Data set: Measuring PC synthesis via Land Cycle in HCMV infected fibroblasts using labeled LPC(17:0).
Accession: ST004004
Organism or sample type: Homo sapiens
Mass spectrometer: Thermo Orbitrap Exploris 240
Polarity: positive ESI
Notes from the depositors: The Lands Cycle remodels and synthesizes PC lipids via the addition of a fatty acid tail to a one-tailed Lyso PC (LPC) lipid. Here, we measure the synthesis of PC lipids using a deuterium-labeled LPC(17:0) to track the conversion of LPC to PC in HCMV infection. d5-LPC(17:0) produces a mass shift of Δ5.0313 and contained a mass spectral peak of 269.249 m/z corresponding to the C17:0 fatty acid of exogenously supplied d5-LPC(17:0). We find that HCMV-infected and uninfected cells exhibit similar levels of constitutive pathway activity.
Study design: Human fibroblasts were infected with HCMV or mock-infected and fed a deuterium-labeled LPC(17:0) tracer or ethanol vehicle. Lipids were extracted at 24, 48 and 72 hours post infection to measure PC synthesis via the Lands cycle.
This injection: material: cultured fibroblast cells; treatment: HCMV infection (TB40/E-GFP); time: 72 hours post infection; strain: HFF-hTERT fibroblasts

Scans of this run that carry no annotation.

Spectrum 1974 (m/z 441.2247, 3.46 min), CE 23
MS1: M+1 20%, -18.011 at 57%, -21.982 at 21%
81.0361	7
93.8957	7
97.1245	6
246.7354	7
341.7778	7
388.8410	7
413.9930	8
441.2247	100

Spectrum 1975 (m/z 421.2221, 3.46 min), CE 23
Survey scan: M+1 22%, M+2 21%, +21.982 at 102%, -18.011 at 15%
88.9582	85
161.0577	100
205.0412	87
216.9799	85

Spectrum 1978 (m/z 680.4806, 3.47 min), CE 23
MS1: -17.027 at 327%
77.5858	100
200.0559	92
240.4541	98
522.6976	100
541.6442	99

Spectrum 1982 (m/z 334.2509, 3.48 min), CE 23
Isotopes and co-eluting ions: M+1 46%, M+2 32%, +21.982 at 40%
50.9237	61
61.8848	65
110.1510	55
202.0656	100
265.3103	64
278.1053	56
332.2930	75

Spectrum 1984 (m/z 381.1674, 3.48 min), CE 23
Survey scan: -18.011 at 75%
111.0302	7
202.0656	11
310.2741	7
381.1671	100

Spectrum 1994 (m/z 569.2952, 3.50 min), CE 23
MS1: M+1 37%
152.1733	51
157.0835	48
202.0889	100
291.6798	53
324.7945	48
340.9372	53

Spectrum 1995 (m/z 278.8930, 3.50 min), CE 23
55.9791	34
80.9478	100
149.0238	55

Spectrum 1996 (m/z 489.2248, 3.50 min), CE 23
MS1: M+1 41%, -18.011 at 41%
65.0455	11
114.1000	11
248.1630	11
258.3134	12
261.2964	11
472.3329	13
489.2249	100

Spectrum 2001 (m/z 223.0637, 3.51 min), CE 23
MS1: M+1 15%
57.0732	7
65.9723	8
110.9802	7
183.0916	9
223.0637	100

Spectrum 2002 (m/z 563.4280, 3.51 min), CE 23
132.1401	7
255.9759	6
259.2039	6
297.2941	8
545.4774	8
563.4279	100

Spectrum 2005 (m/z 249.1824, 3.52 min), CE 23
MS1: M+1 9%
53.0162	3
111.8597	3
249.1827	100

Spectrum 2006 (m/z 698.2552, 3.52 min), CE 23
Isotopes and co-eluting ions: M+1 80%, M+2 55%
80.9477	61
175.0173	34
186.1383	39
221.0844	49
239.0949	100
295.1031	78
322.8435	31
330.9824	28
369.1221	80
436.3741	36

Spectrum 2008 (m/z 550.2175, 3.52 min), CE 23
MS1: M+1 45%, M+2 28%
66.4642	75
81.7857	76
85.8059	83
294.4280	85
298.6160	100
340.4850	94
467.4486	90
493.3115	97

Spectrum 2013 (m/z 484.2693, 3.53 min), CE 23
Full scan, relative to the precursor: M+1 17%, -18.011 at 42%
55.0020	81
61.0889	100
149.1394	67
305.7843	68
379.2180	86
460.7866	76
467.3569	64

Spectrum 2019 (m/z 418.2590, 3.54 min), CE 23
61.0170	51
79.9192	60
97.0113	46
116.9596	50
160.9045	46
403.2107	100

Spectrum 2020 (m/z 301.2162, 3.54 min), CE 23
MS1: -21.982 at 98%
60.0359	9
176.9354	10
301.2160	100

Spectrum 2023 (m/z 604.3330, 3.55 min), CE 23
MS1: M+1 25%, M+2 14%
79.0571	100
184.8948	88
236.2892	94
260.8955	95
284.8080	82
310.8135	98
379.3797	86
418.6936	86
522.1981	81

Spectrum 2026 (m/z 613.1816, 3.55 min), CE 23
165.1592	24
301.0601	26
355.0685	58
356.0706	77
357.0673	100
358.0682	77
412.2176	24
613.1877	32

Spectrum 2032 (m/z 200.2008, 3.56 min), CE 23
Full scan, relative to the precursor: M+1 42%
92.1106	2
126.1361	2
140.1434	2
165.1866	2
183.9101	2
200.2009	100

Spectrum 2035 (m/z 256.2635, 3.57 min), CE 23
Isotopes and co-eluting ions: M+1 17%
243.0351	1
256.2633	100

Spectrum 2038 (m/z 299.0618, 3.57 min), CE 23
59.9165	51
131.0403	67
186.8103	52
199.0722	64
225.1285	51
253.1947	67
257.0139	50
287.1142	55
299.0612	100

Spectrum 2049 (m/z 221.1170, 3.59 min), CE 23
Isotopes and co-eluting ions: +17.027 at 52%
51.9029	5
81.1072	5
90.9768	13
203.1803	5
221.1171	100

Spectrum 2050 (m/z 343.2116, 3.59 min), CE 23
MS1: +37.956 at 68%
59.9743	100
102.8738	93
305.1694	96

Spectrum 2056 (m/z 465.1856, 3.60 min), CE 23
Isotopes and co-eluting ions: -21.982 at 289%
142.9298	10
145.8104	12
183.0028	12
215.0773	11
421.1962	20
439.2072	100
465.1845	84

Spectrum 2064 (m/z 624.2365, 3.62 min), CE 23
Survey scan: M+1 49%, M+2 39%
79.9348	39
120.1133	41
207.2442	45
221.0841	100
225.0420	65
239.0948	78
295.1028	81
297.3009	51
369.1213	93
433.3625	44

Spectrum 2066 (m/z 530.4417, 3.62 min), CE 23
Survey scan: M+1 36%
78.0743	71
90.0634	72
104.1179	68
121.1015	73
151.0338	69
209.0221	76
209.0343	92
211.9755	70
245.0978	73
247.2291	72
369.2998	100
416.9159	74

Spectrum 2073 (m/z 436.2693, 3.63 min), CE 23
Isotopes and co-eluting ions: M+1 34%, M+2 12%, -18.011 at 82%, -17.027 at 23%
124.1495	83
136.8819	100
150.9661	89
378.3910	88

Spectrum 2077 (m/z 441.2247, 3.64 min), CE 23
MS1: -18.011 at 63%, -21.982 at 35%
65.0342	5
68.0192	6
117.1217	7
121.8902	6
154.9655	6
221.0471	7
237.0026	9
365.0562	6
405.3463	7
441.2243	100

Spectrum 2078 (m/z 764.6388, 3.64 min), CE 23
80.9480	13
82.9450	7
102.1278	9
166.0793	6
223.8894	6
291.1986	5
391.1159	5
405.0723	5
500.3939	7
570.4684	5
764.6397	100

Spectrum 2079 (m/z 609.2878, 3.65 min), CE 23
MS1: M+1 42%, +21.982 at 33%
145.9361	7
168.2161	7
181.0552	8
221.0847	13
239.0946	17
299.0620	12
355.0699	100
371.1010	12
609.2889	80
